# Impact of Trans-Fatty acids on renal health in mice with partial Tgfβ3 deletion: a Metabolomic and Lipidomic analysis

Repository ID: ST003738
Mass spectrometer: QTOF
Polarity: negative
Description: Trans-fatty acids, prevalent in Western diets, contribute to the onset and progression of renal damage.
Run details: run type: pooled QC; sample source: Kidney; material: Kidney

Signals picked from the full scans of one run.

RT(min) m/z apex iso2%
35.25 310.986 1.3e3 -
35.27 239.906 1.8e3 -
35.33 221.969 1.4e3 -
35.35 352.860 3.2e3 -
35.50 938.932 1.9e3 -
35.50 253.921 1.6e3 -
35.50 156.997 1.1e3 -
35.58 292.983 1.3e3 -
35.62 146.955 2.3e3 -
35.63 236.954 1.6e3 -
35.67 311.964 1.5e3 -
35.67 230.012 9.1e2 -
35.67 297.906 8.9e2 -
35.70 256.953 1.2e3 -
35.73 181.977 9.3e2 -
35.80 256.938 1.4e3 -
35.80 218.885 1.2e3 -
35.82 158.949 9.8e2 -
35.83 119.010 1.0e3 -
35.83 327.970 9.0e2 -
35.85 292.983 1.0e3 -
35.85 258.986 1.0e3 -
35.88 240.061 1.0e3 -
35.90 182.913 9.1e2 -
35.93 431.976 1.0e3 -
35.95 152.994 1.2e3 -
35.95 311.962 1.1e3 -
35.95 176.950 1.1e3 -
35.95 289.907 1.0e3 -
35.95 218.981 9.7e2 -
36.05 365.919 9.0e2 -
36.15 236.952 1.6e3 -
36.17 156.999 1.1e3 -
36.18 240.062 9.6e2 -
36.22 146.955 2.0e3 -
36.23 144.943 9.0e2 -
36.25 533.025 1.8e3 -
36.25 228.992 9.9e2 -
36.27 176.952 9.8e2 -
36.27 114.948 8.9e2 -
36.32 292.984 1.3e3 -
36.32 181.991 9.3e2 -
36.35 431.996 9.9e2 -
36.37 363.926 1.1e3 -
36.42 170.871 1.0e3 -
36.43 256.953 1.4e3 -
36.47 172.867 9.4e2 -
36.52 431.976 9.9e2 -
36.57 420.845 9.3e2 -
36.62 310.986 1.0e3 -
36.65 253.922 1.4e3 -
36.65 221.970 1.0e3 -
36.67 432.001 8.9e2 -
36.68 221.975 9.4e2 -
36.73 235.925 1.6e3 -
36.82 160.893 1.1e3 -
36.83 310.986 9.1e2 -
36.88 156.998 1.1e3 -
36.88 218.981 1.0e3 -
36.90 176.950 1.1e3 -
36.97 297.902 9.1e2 -
37.12 288.936 8.9e2 -
37.13 221.969 1.2e3 -
37.13 176.955 1.1e3 -
37.17 289.906 1.0e3 -
37.18 239.905 1.9e3 -
37.25 182.916 9.4e2 -
37.25 365.921 9.2e2 -
37.37 184.877 8.9e2 -
37.38 253.923 1.3e3 -
37.45 221.974 1.1e3 -
37.47 253.920 1.5e3 -
37.60 146.956 1.8e3 -
37.60 172.966 9.7e2 -
37.62 221.975 1.1e3 -
37.67 292.982 9.9e2 -
37.67 176.953 9.1e2 -
37.68 239.903 1.7e3 -
37.85 140.941 1.1e3 -
37.97 352.855 1.8e3 -
38.00 204.958 9.8e2 -
38.02 160.894 9.0e2 -
38.07 184.878 9.7e2 -
38.07 181.992 9.0e2 -
38.17 154.991 2.4e3 -
38.17 156.997 9.3e2 -
38.23 327.184 1.1e3 -
38.28 221.969 1.1e3 -
38.30 235.925 1.8e3 -
38.33 387.960 9.2e2 -
38.42 151.890 1.1e3 -
38.60 311.962 1.0e3 -
38.73 253.921 1.5e3 -
38.75 176.956 1.0e3 -
38.87 292.983 9.2e2 -
38.92 136.921 9.8e2 -
38.98 221.971 9.1e2 -
39.02 152.994 9.1e2 -
39.10 248.963 1.1e3 -
39.15 117.932 9.3e2 -
39.22 352.853 1.9e3 -
39.30 154.991 2.1e3 -
39.40 310.986 9.8e2 -
39.47 176.952 9.0e2 -
39.50 235.925 1.5e3 -
39.52 253.921 1.6e3 -
39.55 292.983 1.1e3 -
39.63 420.843 9.6e2 -
39.83 349.032 9.3e2 -
39.87 93.035 3.1e3 -
